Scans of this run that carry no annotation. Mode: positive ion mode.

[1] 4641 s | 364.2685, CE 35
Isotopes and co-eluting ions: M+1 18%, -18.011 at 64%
masses = { 135.082,146.809,151.110,161.064,202.980,211.092,277.116,282.193,297.040,305.099,328.736,332.282,346.165,347.184 };
heights = { 14,13,16,7,8,11,11,10,8,16,25,8,100,26 };

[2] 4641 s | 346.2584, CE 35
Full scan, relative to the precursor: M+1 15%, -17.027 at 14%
masses = { 164.884,182.955,197.077,199.201,235.205,257.226,275.251,279.241,293.232,297.284,311.260,327.065,328.109,329.042 };
heights = { 22,26,19,19,21,38,48,27,58,18,20,22,100,84 };

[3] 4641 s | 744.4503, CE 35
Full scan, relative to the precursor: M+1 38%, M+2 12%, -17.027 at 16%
masses = { 221.139,235.980,269.032,298.976,354.286,397.881,401.209,403.265,472.028,583.327,622.695,623.408,727.154,728.215 };
heights = { 4,2,9,2,2,2,4,2,3,5,4,2,25,100 };

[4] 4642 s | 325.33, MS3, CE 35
masses = { 142.985,149.036,162.962,168.843,182.936,187.049,197.047,211.086,225.155,226.981,229.149,243.109,247.159,307.235 };
heights = { 11,5,5,4,5,4,8,9,15,4,4,4,39,100 };

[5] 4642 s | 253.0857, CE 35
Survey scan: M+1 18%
masses = { 95.126,108.993,134.980,141.150,151.044,171.145,186.781,199.197,207.108,217.140,225.169,232.167,235.157,238.055 };
heights = { 9,7,10,8,88,5,8,21,15,15,5,7,100,17 };

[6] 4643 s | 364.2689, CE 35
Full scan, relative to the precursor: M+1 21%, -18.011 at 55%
masses = { 120.996,133.080,182.939,185.012,219.063,225.039,237.068,241.153,256.894,277.306,319.271,328.652,346.036,347.288 };
heights = { 8,10,12,7,6,10,11,8,7,17,8,21,100,59 };

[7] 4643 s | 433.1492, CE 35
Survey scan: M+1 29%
masses = { 313.239,354.115,372.068,385.251,387.316,400.270,401.268,403.200,404.276,415.030,417.179,418.189,419.260 };
heights = { 1,1,1,7,2,5,1,48,7,3,9,100,14 };

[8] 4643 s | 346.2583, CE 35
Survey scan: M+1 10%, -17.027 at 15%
masses = { 155.175,199.131,231.125,232.977,235.248,256.152,269.119,275.316,293.257,310.663,311.308,315.061,328.191,329.119 };
heights = { 16,16,10,18,10,13,10,26,27,34,19,15,100,24 };

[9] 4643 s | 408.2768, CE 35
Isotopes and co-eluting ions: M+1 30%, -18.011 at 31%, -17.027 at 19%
masses = { 151.069,246.803,262.115,283.042,297.129,337.398,341.322,357.379,358.869,372.425,373.127,378.396,390.296,390.905 };
heights = { 11,36,19,26,37,22,39,35,28,9,11,12,88,100 };

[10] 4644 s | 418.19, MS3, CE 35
masses = { 329.263,354.176,356.492,357.270,369.119,384.141,385.167,387.122,399.327,400.219,402.191,403.188 };
heights = { 3,2,1,2,2,1,11,5,2,4,7,100 };

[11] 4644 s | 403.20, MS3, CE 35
masses = { 317.029,339.253,342.137,345.011,357.248,360.144,370.243,371.241,373.197,374.068,375.238,385.219,387.142,388.173 };
heights = { 7,9,10,7,9,16,13,13,35,7,26,19,11,100 };

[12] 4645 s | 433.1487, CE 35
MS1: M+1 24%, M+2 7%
masses = { 385.170,399.410,400.184,401.314,403.169,404.260,417.487,418.204,419.259 };
heights = { 7,3,8,3,47,13,14,100,17 };

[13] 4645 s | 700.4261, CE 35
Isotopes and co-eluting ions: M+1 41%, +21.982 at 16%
masses = { 251.048,269.092,309.151,312.847,322.877,356.939,577.142,579.233,595.450,619.138,626.385,639.164,681.792,683.319 };
heights = { 4,2,4,2,8,2,1,7,5,5,2,2,7,100 };

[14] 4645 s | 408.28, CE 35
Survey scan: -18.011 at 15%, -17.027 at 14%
masses = { 121.052,135.172,183.168,189.105,243.194,255.230,313.343,337.367,341.275,359.190,364.401,372.315,390.392,391.405 };
heights = { 7,9,27,11,7,12,7,14,17,20,12,42,100,17 };

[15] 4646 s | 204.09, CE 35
masses = { 98.974,108.034,113.936,126.034,127.010,137.921,144.013,145.116,149.830,156.005,158.125,162.032,168.053,185.987 };
heights = { 3,3,65,23,10,13,100,4,5,20,1,2,66,46 };

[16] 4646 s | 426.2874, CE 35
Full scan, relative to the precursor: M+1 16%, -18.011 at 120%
masses = { 145.006,206.029,320.202,323.361,357.138,367.398,380.269,390.262,391.136,402.853,403.973,408.231,409.322,411.382 };
heights = { 4,6,5,4,6,4,4,5,5,5,8,100,10,5 };

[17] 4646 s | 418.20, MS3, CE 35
masses = { 329.188,357.253,369.120,372.358,384.190,385.277,387.209,399.201,400.123,403.127 };
heights = { 3,2,2,1,2,12,6,4,5,100 };

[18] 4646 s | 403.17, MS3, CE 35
masses = { 328.993,332.243,339.280,347.379,357.068,360.309,370.181,371.266,373.223,375.126,385.168,387.031,388.118,389.357 };
heights = { 13,10,23,11,11,36,17,10,50,66,20,22,100,11 };

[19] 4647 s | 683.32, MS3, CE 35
masses = { 251.204,268.988,297.348,321.348,324.300,507.480,551.460 };
heights = { 55,100,68,47,37,19,44 };

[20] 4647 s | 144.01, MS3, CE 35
masses = { 97.962,125.994 };
heights = { 2,100 };

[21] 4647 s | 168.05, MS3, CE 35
masses = { 81.016,99.068,107.998,109.025,109.982,121.981,124.411,125.938,126.988,138.122,149.883 };
heights = { 2,4,10,10,43,21,4,100,20,9,39 };

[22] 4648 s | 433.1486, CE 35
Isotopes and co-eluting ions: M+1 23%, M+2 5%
masses = { 354.129,372.134,385.198,386.042,387.312,399.240,400.280,401.195,403.221,404.248,418.113,419.159 };
heights = { 1,1,8,2,1,1,4,1,43,5,100,15 };

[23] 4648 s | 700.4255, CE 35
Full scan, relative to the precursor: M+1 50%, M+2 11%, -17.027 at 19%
masses = { 251.012,269.034,313.083,343.244,353.087,401.020,447.045,488.954,577.089,595.106,639.266,654.118,665.036,683.236 };
heights = { 2,3,5,2,2,2,3,2,3,4,4,5,4,100 };

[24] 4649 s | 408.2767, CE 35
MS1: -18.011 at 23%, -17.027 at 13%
masses = { 159.054,253.154,271.336,273.038,277.303,341.284,347.060,355.250,358.148,359.323,364.252,390.125,391.162,398.839 };
heights = { 9,6,8,9,6,14,7,9,6,26,15,100,11,9 };

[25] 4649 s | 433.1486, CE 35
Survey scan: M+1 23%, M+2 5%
masses = { 385.153,386.247,387.272,399.295,400.170,401.241,403.218,404.193,417.441,418.226,419.203,420.199 };
heights = { 8,2,1,2,5,2,46,13,12,100,30,2 };

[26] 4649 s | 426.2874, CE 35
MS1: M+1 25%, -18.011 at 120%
masses = { 151.092,309.119,318.048,380.308,408.710 };
heights = { 17,38,100,48,71 };

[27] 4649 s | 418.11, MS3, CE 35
masses = { 329.232,354.285,357.167,369.269,372.304,384.419,385.251,387.204,399.243,400.255,403.189 };
heights = { 2,2,3,2,3,4,14,7,3,5,100 };

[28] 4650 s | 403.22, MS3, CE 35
masses = { 329.284,339.157,355.033,357.131,360.200,370.084,371.232,372.225,373.197,375.142,385.219,387.243,388.154,389.163 };
heights = { 7,8,9,9,21,12,38,8,46,34,44,40,100,18 };

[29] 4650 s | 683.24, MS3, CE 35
masses = { 207.180,220.547,294.894,313.120,343.332,353.280,400.921,559.382,579.235,595.108,665.169 };
heights = { 36,34,87,72,40,20,100,61,46,31,98 };

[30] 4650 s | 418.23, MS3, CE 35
masses = { 329.229,354.240,357.112,369.259,372.295,384.138,385.214,387.268,388.303,399.244,400.183,402.318,403.167,404.254 };
heights = { 2,3,3,2,3,2,19,6,2,4,4,8,100,4 };

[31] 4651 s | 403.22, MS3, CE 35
masses = { 346.207,357.205,360.135,361.135,370.040,371.232,373.218,374.125,375.152,376.268,385.207,387.169,388.148,389.205 };
heights = { 8,18,30,9,8,15,31,19,38,18,32,28,100,44 };

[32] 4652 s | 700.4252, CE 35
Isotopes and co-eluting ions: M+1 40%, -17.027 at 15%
masses = { 221.250,264.774,269.178,313.226,396.954,401.391,473.443,489.265,551.181,577.282,579.177,619.577,639.305,683.309 };
heights = { 2,3,3,3,3,2,3,2,2,5,4,2,2,100 };

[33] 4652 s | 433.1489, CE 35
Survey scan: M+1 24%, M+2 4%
masses = { 372.289,385.180,386.237,387.174,399.373,400.196,401.178,403.205,404.242,405.328,417.438,418.223,419.201,420.132 };
heights = { 1,7,3,1,2,5,3,45,21,2,11,100,45,5 };

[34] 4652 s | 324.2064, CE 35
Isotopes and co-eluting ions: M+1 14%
masses = { 212.299,268.126 };
heights = { 1,100 };

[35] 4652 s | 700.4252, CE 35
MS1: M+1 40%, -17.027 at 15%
masses = { 221.013,269.152,309.108,356.819,359.184,445.268,446.298,488.879,490.375,579.372,595.154,596.077,683.287,684.313 };
heights = { 2,2,3,5,2,3,2,2,3,3,5,2,100,49 };

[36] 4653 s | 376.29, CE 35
masses = { 135.073,173.023,227.040,268.791,295.150,317.669,327.389,340.199,341.324,344.955,358.199,359.277,361.085,368.263 };
heights = { 16,16,16,15,62,14,46,38,88,32,100,66,15,22 };

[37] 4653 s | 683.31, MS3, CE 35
masses = { 209.305,253.263,269.212,295.256,313.134,329.141,359.178,447.167,579.123 };
heights = { 27,76,77,43,100,24,56,67,17 };

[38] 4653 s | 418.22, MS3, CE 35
masses = { 329.306,330.151,354.231,357.150,369.096,372.220,384.170,385.195,387.301,399.185,400.154,402.502,403.205,404.268 };
heights = { 2,1,2,3,2,3,3,17,5,4,6,11,100,3 };

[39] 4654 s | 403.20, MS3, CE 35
masses = { 342.276,358.184,360.124,361.047,370.164,371.178,372.422,373.193,375.219,376.263,385.249,387.302,388.211,389.183 };
heights = { 13,15,28,14,19,18,23,28,42,14,14,14,100,41 };

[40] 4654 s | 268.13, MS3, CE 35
masses = { 133.791,184.087,212.136,252.203 };
heights = { 1,2,100,10 };

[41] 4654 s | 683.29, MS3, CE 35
masses = { 219.156,219.759,265.091,277.274,299.258,313.217,339.212,343.390,353.270,507.355,533.723,579.541,595.363,639.216 };
heights = { 23,51,27,20,17,100,25,33,45,46,18,32,38,36 };

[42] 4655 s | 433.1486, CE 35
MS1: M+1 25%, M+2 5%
masses = { 372.034,385.108,386.154,387.196,399.257,400.254,401.298,403.173,404.232,405.199,417.178,418.204,419.189,420.225 };
heights = { 2,10,2,2,2,8,5,40,35,2,8,100,63,8 };

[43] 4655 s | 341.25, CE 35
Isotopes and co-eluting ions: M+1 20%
masses = { 134.957,146.916,161.022,187.107,203.062,205.139,231.204,305.169,313.011,323.281 };
heights = { 2,1,3,2,2,1,1,3,1,100 };

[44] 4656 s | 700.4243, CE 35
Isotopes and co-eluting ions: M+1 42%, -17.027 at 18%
masses = { 252.217,269.162,279.305,309.249,313.271,353.394,445.195,533.393,551.469,579.301,639.312,640.255,683.264,684.374 };
heights = { 4,3,3,4,2,4,3,3,5,3,6,4,100,44 };

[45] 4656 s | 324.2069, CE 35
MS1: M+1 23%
masses = { 212.094,268.219,306.255 };
heights = { 3,100,2 };

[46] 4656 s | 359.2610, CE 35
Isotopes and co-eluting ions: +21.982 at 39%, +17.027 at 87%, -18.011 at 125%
masses = { 215.242,247.168,251.231,257.124,265.330,280.956,299.185,315.106,317.181,321.874,324.182,328.030,341.195,342.098 };
heights = { 5,5,4,4,4,2,3,6,2,2,3,2,100,2 };

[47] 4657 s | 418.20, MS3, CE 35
masses = { 301.058,329.281,354.126,369.228,372.373,385.149,387.208,388.171,389.014,399.417,400.163,402.571,403.214,404.274 };
heights = { 3,4,4,3,2,20,4,6,4,5,6,20,100,15 };

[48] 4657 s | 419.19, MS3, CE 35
masses = { 330.208,341.388,355.097,358.061,370.178,373.248,385.208,386.273,388.259,400.191,401.172,403.254,404.277 };
heights = { 2,1,4,3,1,2,1,11,4,4,6,7,100 };

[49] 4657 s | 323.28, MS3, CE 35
masses = { 98.849,131.084,141.025,151.077,167.219,169.209,172.831,183.073,184.972,197.045,213.185,247.191,281.124,305.173 };
heights = { 11,11,15,11,11,13,15,21,11,19,11,27,16,100 };

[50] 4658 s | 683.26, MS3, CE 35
masses = { 205.233,255.102,268.880,297.557,308.977,313.142,401.302,579.372 };
heights = { 67,77,68,100,39,52,65,29 };

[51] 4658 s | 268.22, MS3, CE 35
masses = { 120.047,184.067,212.084,252.104 };
heights = { 1,2,100,8 };

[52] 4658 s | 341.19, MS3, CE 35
masses = { 158.822,172.938,178.999,187.349,233.442,245.249,247.256,251.290,256.870,259.480,305.128,322.759,323.388,330.053 };
heights = { 7,8,7,13,20,11,8,26,14,8,13,17,100,10 };

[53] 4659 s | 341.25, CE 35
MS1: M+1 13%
masses = { 135.036,136.944,138.996,210.853,231.290,247.263,251.040,260.103,263.232,295.061,299.322,305.241,311.212,323.289 };
heights = { 1,1,2,1,2,5,1,2,2,1,3,2,2,100 };

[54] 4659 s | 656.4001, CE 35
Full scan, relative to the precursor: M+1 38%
masses = { 251.217,265.027,269.044,309.001,313.122,357.288,359.100,489.302,533.395,535.352,551.347,595.338,621.158,639.302 };
heights = { 3,6,5,4,4,3,3,4,3,4,5,2,6,100 };

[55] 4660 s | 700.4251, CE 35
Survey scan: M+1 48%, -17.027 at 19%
masses = { 309.195,313.127,355.045,399.239,401.167,489.568,533.378,576.935,639.152,664.066,665.299,672.114,683.273,684.314 };
heights = { 2,2,3,2,4,3,3,3,5,4,2,4,100,87 };

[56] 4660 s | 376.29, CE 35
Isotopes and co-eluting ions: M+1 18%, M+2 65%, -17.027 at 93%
masses = { 197.066,205.179,246.004,261.093,291.693,295.003,310.273,327.193,331.122,339.910,341.257,345.096,359.353,368.007 };
heights = { 20,23,20,31,53,48,22,67,32,43,100,36,71,22 };

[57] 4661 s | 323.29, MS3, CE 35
masses = { 93.073,147.216,155.032,173.022,183.057,190.922,195.078,245.248,247.354,263.228,267.313,277.208,295.131,305.332 };
heights = { 6,9,12,10,12,7,9,10,39,11,20,9,33,100 };

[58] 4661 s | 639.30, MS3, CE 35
masses = { 221.316,235.069,269.251,313.187,341.366,358.489,397.218,400.833,413.102,535.508,595.247,621.249 };
heights = { 58,31,99,11,35,43,35,30,19,69,100,63 };

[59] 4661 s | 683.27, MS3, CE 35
masses = { 265.340,269.258,339.457,579.246,664.737 };
heights = { 24,8,14,100,18 };

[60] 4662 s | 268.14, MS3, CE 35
masses = { 184.159,212.113,252.249 };
heights = { 2,100,7 };

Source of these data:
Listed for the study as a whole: food metagenome, blank sample
MS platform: LTQ-FT (Thermo Fisher Scientific)
Sample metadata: organism: food metagenome; food: Lactic acid bacteria beverages
Study: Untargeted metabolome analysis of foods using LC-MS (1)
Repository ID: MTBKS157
